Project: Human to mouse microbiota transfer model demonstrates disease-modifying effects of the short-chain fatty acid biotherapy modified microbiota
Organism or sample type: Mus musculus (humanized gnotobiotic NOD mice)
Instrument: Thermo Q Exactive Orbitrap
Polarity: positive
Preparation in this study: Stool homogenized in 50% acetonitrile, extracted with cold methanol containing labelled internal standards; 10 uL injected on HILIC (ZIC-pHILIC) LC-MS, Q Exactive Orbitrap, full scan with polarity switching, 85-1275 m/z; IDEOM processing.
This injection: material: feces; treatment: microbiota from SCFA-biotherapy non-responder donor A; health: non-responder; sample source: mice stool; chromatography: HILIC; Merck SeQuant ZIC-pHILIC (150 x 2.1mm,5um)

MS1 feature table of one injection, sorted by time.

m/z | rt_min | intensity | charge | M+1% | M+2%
147.077 | 11.84 | 1.4e6 | - | - | -
187.059 | 11.84 | 1.0e6 | - | - | -
206.045 | 11.85 | 2.1e6 | - | - | -
259.141 | 11.85 | 8.7e5 | - | - | -
266.076 | 11.87 | 4.2e6 | - | - | -
230.139 | 11.87 | 4.1e6 | - | - | -
373.161 | 11.87 | 1.2e6 | - | - | -
351.176 | 11.87 | 1.1e6 | - | - | -
424.181 | 11.87 | 9.5e5 | - | - | -
314.144 | 11.87 | 9.4e5 | - | - | -
175.072 | 11.88 | 4.0e6 | - | - | -
202.119 | 11.88 | 2.7e6 | - | - | -
323.160 | 11.88 | 2.4e6 | - | - | -
222.055 | 11.88 | 2.2e6 | - | - | -
319.150 | 11.88 | 1.6e6 | - | - | -
198.124 | 11.88 | 1.5e6 | - | - | -
228.098 | 11.90 | 3.9e6 | - | - | -
205.082 | 11.90 | 3.1e6 | - | - | -
348.128 | 11.90 | 9.7e5 | - | - | -
279.108 | 11.90 | 9.6e5 | - | - | -
368.182 | 11.93 | 1.1e6 | - | - | -
266.114 | 11.93 | 1.1e6 | - | - | -
313.153 | 11.94 | 3.6e6 | - | - | -
217.091 | 11.94 | 2.1e6 | - | - | -
301.139 | 11.94 | 1.6e6 | - | - | -
272.150 | 11.94 | 1.1e6 | - | - | -
499.204 | 11.94 | 1.1e6 | - | - | -
427.183 | 11.94 | 9.9e5 | - | - | -
208.635 | 11.94 | 9.6e5 | - | - | -
238.071 | 11.96 | 4.2e6 | - | - | -
174.113 | 11.96 | 3.0e6 | - | - | -
324.131 | 11.96 | 2.4e6 | - | - | -
317.160 | 11.96 | 1.5e6 | - | - | -
234.044 | 11.96 | 1.0e6 | - | - | -
305.171 | 11.96 | 1.0e6 | - | - | -
212.129 | 11.96 | 1.0e6 | - | - | -
293.150 | 11.96 | 9.8e5 | - | - | -
258.134 | 11.97 | 2.9e6 | - | - | -
240.073 | 11.97 | 2.2e6 | - | - | -
336.067 | 11.97 | 2.1e6 | - | - | -
263.112 | 11.97 | 1.3e6 | - | - | -
251.139 | 11.97 | 1.0e6 | - | - | -
292.103 | 11.99 | 3.3e6 | - | - | -
347.125 | 11.99 | 2.9e6 | - | - | -
144.077 | 12.00 | 2.2e6 | - | - | -
264.145 | 12.00 | 1.7e6 | - | - | -
272.135 | 12.00 | 1.2e6 | - | - | -
185.093 | 12.00 | 1.2e6 | - | - | -
185.056 | 12.00 | 1.1e6 | - | - | -
224.056 | 12.00 | 1.1e6 | - | - | -
371.182 | 12.00 | 1.1e6 | - | - | -
290.179 | 12.00 | 9.8e5 | - | - | -
416.262 | 12.00 | 9.8e5 | - | - | -
218.139 | 12.02 | 8.9e5 | - | - | -
329.085 | 12.03 | 2.8e6 | - | - | -
217.155 | 12.03 | 2.4e6 | - | - | -
285.054 | 12.05 | 2.5e6 | - | - | -
288.204 | 12.05 | 1.8e6 | - | - | -
276.071 | 12.05 | 1.3e6 | - | - | -
368.218 | 12.05 | 1.2e6 | - | - | -
196.072 | 12.05 | 9.1e5 | - | - | -
373.209 | 12.05 | 8.9e5 | - | - | -
253.082 | 12.06 | 9.9e5 | - | - | -
402.203 | 12.06 | 9.6e5 | - | - | -
168.066 | 12.08 | 3.1e6 | - | - | -
173.043 | 12.08 | 2.9e6 | - | - | -
352.187 | 12.08 | 1.2e6 | - | - | -
223.072 | 12.08 | 1.1e6 | - | - | -
385.161 | 12.08 | 1.0e6 | - | - | -
170.093 | 12.10 | 3.4e6 | - | - | -
213.124 | 12.10 | 3.4e6 | - | - | -
243.107 | 12.10 | 1.9e6 | - | - | -
104.071 | 12.10 | 1.5e6 | - | - | -
289.140 | 12.10 | 1.5e6 | - | - | -
235.108 | 12.10 | 1.0e6 | - | - | -
209.054 | 12.10 | 9.6e5 | - | - | -
204.124 | 12.11 | 4.0e6 | - | - | -
399.185 | 12.11 | 2.2e6 | - | - | -
260.197 | 12.11 | 1.7e6 | - | - | -
375.189 | 12.11 | 9.9e5 | - | - | -
209.093 | 12.11 | 8.9e5 | - | - | -
401.204 | 12.13 | 1.7e6 | - | - | -
309.144 | 12.13 | 1.2e6 | - | - | -
380.182 | 12.13 | 9.0e5 | - | - | -
228.179 | 12.13 | 9.0e5 | - | - | -
247.112 | 12.13 | 8.9e5 | - | - | -
325.101 | 12.14 | 3.9e6 | 1 | 15 | -
187.072 | 12.14 | 3.5e6 | - | - | -
279.132 | 12.14 | 1.0e6 | - | - | -
164.046 | 12.16 | 1.8e6 | - | - | -
385.123 | 12.16 | 1.3e6 | - | - | -
169.061 | 12.16 | 9.4e5 | - | - | -
334.180 | 12.16 | 9.0e5 | - | - | -
141.066 | 12.17 | 4.4e6 | - | - | -
184.109 | 12.17 | 1.6e6 | - | - | -
247.080 | 12.17 | 1.5e6 | - | - | -
374.041 | 12.17 | 8.7e5 | - | - | -
304.153 | 12.19 | 4.1e6 | - | - | -
204.098 | 12.19 | 1.7e6 | - | - | -
296.114 | 12.19 | 1.4e6 | - | - | -
401.167 | 12.19 | 1.2e6 | - | - | -
195.077 | 12.19 | 9.9e5 | - | - | -
346.209 | 12.19 | 8.9e5 | - | - | -
411.057 | 12.20 | 2.8e6 | - | - | -
196.061 | 12.20 | 2.8e6 | - | - | -
271.141 | 12.20 | 1.9e6 | - | - | -
287.160 | 12.20 | 1.3e6 | - | - | -
310.129 | 12.20 | 9.6e5 | - | - | -
228.033 | 12.22 | 2.4e6 | - | - | -
241.082 | 12.22 | 1.3e6 | - | - | -
404.167 | 12.22 | 1.2e6 | - | - | -
306.156 | 12.22 | 1.2e6 | - | - | -
146.082 | 12.22 | 1.0e6 | - | - | -
397.136 | 12.23 | 4.7e6 | 1 | 29 | -
203.103 | 12.23 | 3.5e6 | - | - | -
181.098 | 12.23 | 1.3e6 | - | - | -
316.152 | 12.23 | 9.5e5 | - | - | -
372.196 | 12.26 | 1.9e6 | - | - | -
276.107 | 12.26 | 1.9e6 | - | - | -
341.147 | 12.26 | 1.4e6 | - | - | -
407.105 | 12.28 | 1.3e6 | - | - | -
387.108 | 12.28 | 9.0e5 | - | - | -
220.170 | 12.28 | 8.9e5 | - | - | -
233.064 | 12.28 | 8.7e5 | - | - | -
346.162 | 12.29 | 2.3e6 | - | - | -
280.105 | 12.29 | 1.9e6 | - | - | -
354.203 | 12.29 | 1.3e6 | - | - | -
295.092 | 12.29 | 1.3e6 | - | - | -
388.256 | 12.29 | 1.1e6 | - | - | -
368.143 | 12.29 | 9.0e5 | - | - | -
383.043 | 12.29 | 8.8e5 | - | - | -
318.081 | 12.31 | 4.2e6 | - | - | -
241.130 | 12.31 | 4.1e6 | - | - | -
360.165 | 12.31 | 3.3e6 | - | - | -
399.178 | 12.31 | 1.8e6 | - | - | -
425.177 | 12.31 | 1.7e6 | - | - | -
222.077 | 12.31 | 1.6e6 | - | - | -
402.240 | 12.31 | 1.4e6 | - | - | -
433.039 | 12.31 | 1.4e6 | - | - | -
161.101 | 12.31 | 1.2e6 | - | - | -
492.170 | 12.31 | 1.0e6 | - | - | -
225.074 | 12.31 | 1.0e6 | - | - | -
447.158 | 12.32 | 1.6e6 | - | - | -
254.150 | 12.32 | 1.4e6 | - | - | -
245.150 | 12.32 | 9.3e5 | - | - | -
339.119 | 12.32 | 9.2e5 | - | - | -
384.213 | 12.34 | 1.3e6 | - | - | -
282.109 | 12.34 | 1.1e6 | - | - | -
203.053 | 12.34 | 1.1e6 | - | - | -
257.113 | 12.35 | 2.7e6 | - | - | -
194.103 | 12.35 | 2.1e6 | - | - | -
513.101 | 12.35 | 1.2e6 | - | - | -
320.134 | 12.37 | 3.9e6 | - | - | -
224.129 | 12.37 | 2.3e6 | - | - | -
269.150 | 12.37 | 1.9e6 | - | - | -
291.119 | 12.37 | 1.9e6 | - | - | -
288.192 | 12.37 | 1.7e6 | - | - | -
317.085 | 12.37 | 1.6e6 | - | - | -
371.143 | 12.38 | 2.3e6 | - | - | -
409.181 | 12.38 | 1.2e6 | - | - | -
223.108 | 12.38 | 9.1e5 | - | - | -
357.179 | 12.40 | 3.9e6 | 1 | 23 | -
256.093 | 12.40 | 3.5e6 | - | - | -
240.108 | 12.40 | 1.7e6 | - | - | -
291.155 | 12.41 | 3.6e6 | - | - | -
242.114 | 12.41 | 3.3e6 | - | - | -
234.134 | 12.41 | 2.2e6 | - | - | -
411.139 | 12.41 | 1.0e6 | - | - | -
424.180 | 12.41 | 8.9e5 | - | - | -
410.168 | 12.43 | 3.0e6 | 1 | 33 | -
219.117 | 12.43 | 1.7e6 | - | - | -
225.135 | 12.43 | 1.3e6 | - | - | -
321.115 | 12.43 | 1.2e6 | - | - | -
247.141 | 12.43 | 9.8e5 | - | - | -
402.151 | 12.43 | 9.3e5 | - | - | -
328.139 | 12.44 | 1.3e6 | - | - | -
313.153 | 12.44 | 1.0e6 | - | - | -
248.150 | 12.44 | 9.1e5 | - | - | -
206.066 | 12.46 | 2.4e6 | - | - | -
216.123 | 12.46 | 2.3e6 | - | - | -
210.063 | 12.46 | 1.1e6 | - | - | -
383.230 | 12.46 | 1.1e6 | - | - | -
114.066 | 12.46 | 9.9e5 | - | - | -
258.134 | 12.47 | 4.5e6 | - | - | -
240.123 | 12.47 | 4.1e6 | - | - | -
299.121 | 12.47 | 3.5e6 | - | - | -
152.057 | 12.47 | 2.8e6 | - | - | -
413.155 | 12.47 | 2.7e6 | - | - | -
211.106 | 12.47 | 2.6e6 | - | - | -
253.155 | 12.47 | 1.8e6 | - | - | -
254.124 | 12.47 | 1.5e6 | - | - | -
394.198 | 12.47 | 1.4e6 | - | - | -
253.119 | 12.47 | 1.3e6 | - | - | -
345.130 | 12.47 | 1.1e6 | - | - | -
231.171 | 12.47 | 1.1e6 | - | - | -
309.129 | 12.47 | 9.8e5 | - | - | -
187.059 | 12.47 | 9.3e5 | - | - | -
348.192 | 12.47 | 8.7e5 | - | - | -
343.163 | 12.49 | 4.0e6 | - | - | -
314.172 | 12.49 | 1.3e6 | - | - | -
